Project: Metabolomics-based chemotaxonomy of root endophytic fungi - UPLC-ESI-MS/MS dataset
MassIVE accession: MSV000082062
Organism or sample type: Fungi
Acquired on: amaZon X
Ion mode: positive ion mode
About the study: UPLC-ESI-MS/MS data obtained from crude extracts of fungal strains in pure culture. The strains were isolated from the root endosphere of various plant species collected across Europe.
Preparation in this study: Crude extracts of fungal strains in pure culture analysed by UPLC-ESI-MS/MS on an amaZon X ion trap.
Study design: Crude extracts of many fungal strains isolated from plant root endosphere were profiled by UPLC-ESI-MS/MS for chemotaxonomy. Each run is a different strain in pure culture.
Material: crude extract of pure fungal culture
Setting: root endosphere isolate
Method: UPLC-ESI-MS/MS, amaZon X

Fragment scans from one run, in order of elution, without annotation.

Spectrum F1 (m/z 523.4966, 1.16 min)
```text
(164.9287 57)
(207.0200 21)
(255.1780 47)
(268.0853 59)
(279.0533 9)
(299.1772 53)
(326.8965 17)
(343.6780 73)
(368.1156 100)
(380.9282 52)
(447.8348 21)
(510.0219 26)
```

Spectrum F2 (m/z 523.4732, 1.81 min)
```text
(150.9859 4)
(268.1471 15)
(282.1460 21)
(300.0531 100)
(313.0519 8)
(476.5530 37)
(506.8965 31)
```

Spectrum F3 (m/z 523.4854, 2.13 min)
```text
(207.0530 100)
(225.0531 55)
(250.9280 34)
(267.2719 48)
(269.9594 19)
(276.0219 19)
(336.0845 21)
(341.8033 37)
(369.8338 13)
(461.9267 13)
(489.0213 21)
(504.2171 11)
```

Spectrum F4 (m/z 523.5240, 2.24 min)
```text
(151.0219 94)
(240.1783 33)
(251.9586 35)
(268.0528 17)
(269.9601 30)
(281.2091 71)
(282.3306 8)
(284.1165 26)
(296.1732 14)
(298.9594 25)
(335.9917 49)
(337.7604 4)
(337.9906 63)
(338.9583 18)
(460.0844 100)
(478.8648 36)
(498.0221 53)
```

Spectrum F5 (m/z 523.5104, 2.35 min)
```text
(207.0423 5)
(237.0037 56)
(240.8339 64)
(243.0830 28)
(269.0530 34)
(280.0847 73)
(282.1437 9)
(282.9884 25)
(292.0104 6)
(300.0530 99)
(341.7716 21)
(484.7926 19)
(488.8344 100)
(506.6778 15)
```

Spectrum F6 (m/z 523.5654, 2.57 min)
```text
(226.7708 18)
(240.9602 79)
(241.9595 31)
(250.9544 12)
(256.1472 41)
(256.7914 32)
(262.8848 56)
(271.1465 40)
(282.2087 38)
(283.0934 94)
(295.0842 47)
(300.2661 9)
(336.1486 51)
(355.8332 28)
(458.9603 100)
(461.0222 76)
(463.9277 76)
(487.9178 5)
(504.3018 28)
(506.1462 41)
```

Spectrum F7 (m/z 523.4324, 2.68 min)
```text
(225.0528 21)
(232.8337 12)
(233.0917 5)
(240.8591 15)
(256.0844 48)
(282.0518 100)
(282.2950 9)
(298.2399 10)
(299.9908 33)
(348.9266 11)
(377.7349 4)
(430.0217 60)
(446.0218 19)
(461.8870 4)
(463.2468 63)
(464.0533 48)
(473.8295 7)
(481.0216 35)
(504.2182 46)
(504.4604 48)
(505.2097 33)
```

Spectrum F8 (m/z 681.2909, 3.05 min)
```text
(351.8344 100)
(430.8542 3)
(432.7992 8)
(449.9591 26)
(450.8957 93)
(453.4288 45)
(501.9282 19)
(518.9549 5)
(569.6058 18)
(571.8966 11)
(608.9976 14)
(617.2086 21)
(618.0802 86)
(618.9605 24)
(619.2401 38)
(621.1774 30)
(632.0205 10)
(634.8654 17)
(637.2491 26)
(643.2103 30)
(644.8074 28)
(645.4354 8)
(646.0170 6)
(646.2439 34)
(648.0530 24)
(657.1345 3)
(662.8388 18)
(664.1783 69)
(669.0829 10)
```

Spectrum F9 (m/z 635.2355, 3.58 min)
```text
(318.7400 5)
(318.9620 14)
(328.9178 100)
(329.1076 39)
(329.8998 15)
(339.0229 10)
(398.9270 3)
(410.8030 7)
(440.9890 3)
(461.9112 5)
(491.9284 11)
(501.6782 8)
(502.9005 3)
(503.0802 14)
(504.8663 15)
(510.0198 4)
(518.0529 5)
(548.3962 8)
(548.9304 5)
(567.8502 4)
(574.6156 15)
(577.0535 6)
(588.1155 10)
(615.9280 4)
(617.0841 3)
(619.1751 18)
(620.0214 6)
(633.2158 23)
```

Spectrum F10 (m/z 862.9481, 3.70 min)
```text
(440.8975 21)
(441.9660 12)
(442.9265 100)
(443.9299 17)
```

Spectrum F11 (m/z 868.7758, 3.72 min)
```text
(398.1779 8)
(414.0548 16)
(414.9903 7)
(415.3275 17)
(442.9552 8)
(443.9294 6)
(446.9461 15)
(447.9329 8)
(456.8790 10)
(457.0851 5)
(457.8968 6)
(474.9108 7)
(520.1786 5)
(636.9908 5)
(693.8983 5)
(697.9906 6)
(722.3538 100)
(723.3341 33)
(723.5771 20)
(724.4379 17)
(754.9608 13)
(783.1154 7)
(794.9286 6)
(806.1980 10)
(822.5608 11)
(828.6802 8)
(832.0695 6)
(833.1462 6)
(834.0470 10)
(836.2404 12)
(849.9695 5)
(850.2931 8)
(850.4378 6)
(851.0529 4)
(852.4083 8)
(861.2407 8)
```

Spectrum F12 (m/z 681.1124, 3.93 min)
```text
(352.0178 14)
(356.9934 10)
(364.0232 15)
(391.8657 11)
(414.9615 10)
(416.1432 33)
(466.9608 9)
(480.9587 8)
(483.9619 10)
(497.9279 11)
(503.9595 9)
(508.9903 8)
(526.0244 9)
(536.9341 29)
(538.0339 18)
(543.9514 9)
(555.1155 17)
(577.1781 10)
(584.9908 11)
(585.5217 7)
(601.1155 10)
(607.2323 10)
(618.9907 13)
(620.3347 6)
(634.2057 21)
(635.7718 8)
(636.0885 9)
(643.0507 10)
(644.0108 19)
(661.1792 98)
(662.0795 100)
(662.4182 12)
(663.1277 35)
(663.8354 19)
(679.0465 23)
(679.2468 22)
```
